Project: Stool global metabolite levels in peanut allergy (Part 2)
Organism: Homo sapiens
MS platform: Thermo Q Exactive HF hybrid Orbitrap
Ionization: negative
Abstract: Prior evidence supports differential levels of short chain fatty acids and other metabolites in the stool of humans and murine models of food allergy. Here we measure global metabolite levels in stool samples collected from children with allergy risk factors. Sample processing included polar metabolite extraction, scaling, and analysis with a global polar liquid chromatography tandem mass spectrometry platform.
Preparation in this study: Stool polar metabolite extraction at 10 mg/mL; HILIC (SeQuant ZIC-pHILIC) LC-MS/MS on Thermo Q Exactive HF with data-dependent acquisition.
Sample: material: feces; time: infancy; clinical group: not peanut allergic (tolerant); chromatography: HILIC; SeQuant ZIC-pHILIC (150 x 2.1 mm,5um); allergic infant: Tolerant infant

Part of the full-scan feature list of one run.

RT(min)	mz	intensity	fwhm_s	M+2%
15.10	89.008	6.2e4	34	-
15.10	129.019	4.0e4	9	-
15.12	189.040	6.1e4	8	-
15.17	74.993	1.1e5	87	-
15.17	235.953	3.9e4	19	-
15.19	129.055	4.0e4	23	-
15.21	116.928	3.6e4	13	-
15.25	205.035	1.8e5	18	-
15.25	111.019	5.7e4	77	-
15.25	151.039	5.6e4	53	-
15.25	145.050	5.4e4	35	-
15.27	175.066	1.5e5	5	-
15.27	87.008	9.8e4	114	-
15.29	117.055	3.8e4	15	-
15.32	502.178	7.5e4	17	-
15.34	197.006	9.6e4	11	-
15.34	89.038	5.8e4	10	-
15.34	218.988	3.9e4	11	-
15.36	146.965	1.4e5	22	-
15.36	156.943	1.2e5	51	-
15.38	175.066	1.5e5	7	-
15.38	174.983	1.4e5	15	-
15.38	373.209	6.0e4	14	-
15.38	131.034	4.9e4	13	-
15.38	96.976	4.6e4	15	-
15.38	159.066	4.2e4	52	-
15.38	94.963	4.0e4	26	-
15.47	122.967	1.3e5	35	-
15.47	129.055	4.7e4	14	-
15.47	123.901	3.7e4	12	-
15.50	89.008	6.1e4	16	-
15.50	94.963	4.2e4	8	-
15.50	89.038	3.8e4	8	-
15.52	157.123	1.6e5	65	-
15.52	121.029	1.6e5	76	-
15.52	131.071	5.6e4	91	-
15.52	258.182	4.1e4	23	-
15.54	115.076	1.3e5	592	-
15.54	92.021	6.4e4	151	-
15.54	76.969	4.9e4	89	-
15.57	74.990	5.7e4	186	-
15.57	117.055	4.6e4	18	-
15.57	128.035	3.7e4	27	-
15.59	282.029	4.3e4	38	-
15.59	123.901	4.1e4	8	-
15.61	89.038	6.3e4	10	-
15.61	94.997	3.8e4	15	-
15.64	157.014	3.7e4	9	-
15.66	161.045	9.5e4	33	-
15.66	96.976	4.0e4	8	-
15.68	129.055	4.6e4	18	-
15.68	117.055	4.3e4	7	-
15.68	75.008	3.7e4	181	-
15.70	123.901	4.7e4	5	-
15.73	140.035	4.4e4	16	-
15.73	96.976	4.3e4	12	-
15.73	94.996	3.9e4	13	-
15.73	91.039	3.8e4	12	-
15.73	113.024	3.6e4	20	-
15.75	103.039	1.7e5	223	-
15.75	166.054	1.0e5	257	-
15.75	101.023	9.1e4	150	-
15.75	228.083	5.9e4	33	-
15.75	145.050	4.6e4	162	-
15.75	128.035	4.4e4	10	-
15.75	93.018	4.0e4	10	-
15.75	98.024	3.8e4	42	-
15.75	169.098	3.7e4	37	-
15.79	80.011	5.9e4	37	-
15.79	131.071	5.2e4	20	-
15.79	94.963	4.3e4	31	-
15.81	123.901	4.7e4	10	-
15.83	94.997	3.9e4	10	-
15.88	307.151	2.9e5	38	-
15.90	96.976	4.4e4	30	-
15.92	129.055	4.0e4	10	-
15.94	171.138	6.4e4	297	-
15.94	89.039	5.8e4	10	-
15.96	89.008	5.6e4	5	-
15.96	105.935	4.0e4	23	-
16.00	89.008	5.3e4	6	-
16.00	91.039	4.5e4	19	-
16.00	117.055	4.0e4	30	-
16.04	89.039	5.7e4	7	-
16.13	129.055	4.2e4	16	-
16.15	89.039	5.6e4	11	-
16.17	105.935	3.9e4	17	-
16.17	93.018	3.7e4	16	-
16.19	96.969	2.2e5	452	-
16.19	281.108	7.1e4	56	-
16.21	94.963	4.1e4	21	-
16.21	111.019	3.7e4	14	-
16.23	89.008	5.8e4	21	-
16.27	89.038	4.1e4	8	-
16.30	89.008	5.6e4	4	-
16.32	122.967	1.7e5	126	-
16.32	134.960	7.3e4	117	-
16.40	131.071	5.0e4	47	-
16.42	201.135	8.7e4	22	-
16.42	89.008	5.5e4	10	-
16.42	94.963	3.8e4	17	-
16.42	151.040	3.7e4	11	-
16.47	90.027	9.4e4	131	-
16.55	89.008	5.2e4	9	-
16.55	89.038	5.0e4	9	-
16.59	137.079	7.0e4	9	-
16.62	151.039	4.3e4	106	-
16.66	89.038	5.9e4	8	-
16.66	91.039	4.7e4	36	-
16.68	111.019	3.7e4	24	-
16.70	140.965	6.5e4	105	-
16.72	102.055	1.2e5	18	-
16.75	105.935	5.0e4	24	-
16.75	117.055	4.3e4	22	-
16.75	91.039	3.9e4	11	-
16.79	89.038	6.1e4	8	-
16.79	74.990	5.4e4	71	-
16.79	136.104	4.4e4	13	-
16.79	111.019	3.7e4	10	-
16.79	94.996	3.7e4	27	-
16.81	96.976	3.9e4	16	-
16.83	294.903	7.4e4	85	-
16.85	246.930	4.5e4	85	-
16.85	288.887	4.3e4	67	-
16.87	89.039	6.0e4	6	-
16.87	136.105	4.8e4	6	-
16.87	394.851	4.0e4	74	-
16.89	180.958	5.2e4	92	-
16.89	94.992	3.9e4	38	-
16.91	328.879	5.3e4	78	-
16.91	334.896	4.8e4	77	-
16.93	136.047	6.2e4	12	-
16.93	89.008	6.0e4	21	-
16.93	262.907	4.2e4	80	-
16.93	94.963	3.9e4	18	-
17.02	105.935	4.6e4	17	-
17.02	117.055	3.7e4	21	-
17.06	96.976	3.8e4	18	-
17.08	597.098	9.0e4	26	-
17.11	89.008	6.0e4	15	-
17.11	129.055	4.9e4	38	-
17.13	74.993	1.3e5	135	-
17.13	111.019	4.3e4	9	-
17.17	91.039	4.1e4	20	-
17.19	136.105	5.9e4	17	-
17.19	94.996	3.7e4	35	-
17.23	136.048	6.3e4	18	-
17.23	131.071	5.0e4	41	-
17.23	94.963	3.9e4	18	-
17.25	89.039	6.0e4	15	-
17.29	249.145	6.1e4	21	-
17.31	89.008	5.8e4	11	-
17.31	89.038	4.8e4	9	-
17.33	136.047	4.8e4	16	-
17.35	102.055	9.7e4	149	-
17.35	759.150	8.9e4	26	-
17.35	80.011	6.6e4	246	-
17.35	320.062	6.4e4	15	-
17.35	111.019	4.7e4	21	-
17.35	105.935	3.9e4	18	-
17.35	164.071	3.7e4	196	-
17.35	117.055	3.6e4	21	-
17.37	116.928	4.7e4	24	-
17.41	96.976	4.2e4	13	-
17.41	129.103	4.0e4	12	-
17.43	89.009	5.7e4	5	-
17.43	136.048	4.8e4	5	-
17.48	89.038	5.9e4	5	-
17.50	91.039	4.3e4	32	-
17.52	129.055	4.6e4	53	-
17.52	94.996	3.7e4	20	-
17.54	134.960	6.9e4	37	-
17.54	343.011	5.4e4	25	-
17.56	94.963	4.1e4	21	-
17.56	271.022	3.7e4	24	-
17.58	89.008	6.2e4	30	-
17.58	277.039	5.1e4	20	-
17.58	129.103	4.0e4	12	-
17.58	96.976	3.9e4	5	-
17.58	116.928	3.8e4	9	-
17.58	117.055	3.7e4	9	-
17.60	215.065	9.0e4	23	-
17.60	285.154	6.9e4	23	-
17.60	237.047	4.0e4	20	-
17.62	91.039	5.0e4	20	-
17.62	205.050	4.3e4	19	-
17.62	131.109	3.7e4	19	-
17.64	143.071	1.2e5	367	-
17.64	171.075	1.0e5	21	-
17.64	166.054	8.8e4	662	-
17.64	216.060	5.7e4	27	-
17.64	131.071	5.0e4	16	-
17.64	96.976	4.2e4	10	-
17.64	93.018	4.0e4	14	-
17.66	89.038	5.0e4	8	-
17.68	92.021	6.3e4	151	-
17.68	94.963	4.0e4	19	-
17.71	105.935	4.7e4	36	-
17.73	94.996	3.8e4	10	-
17.79	89.039	6.3e4	10	-
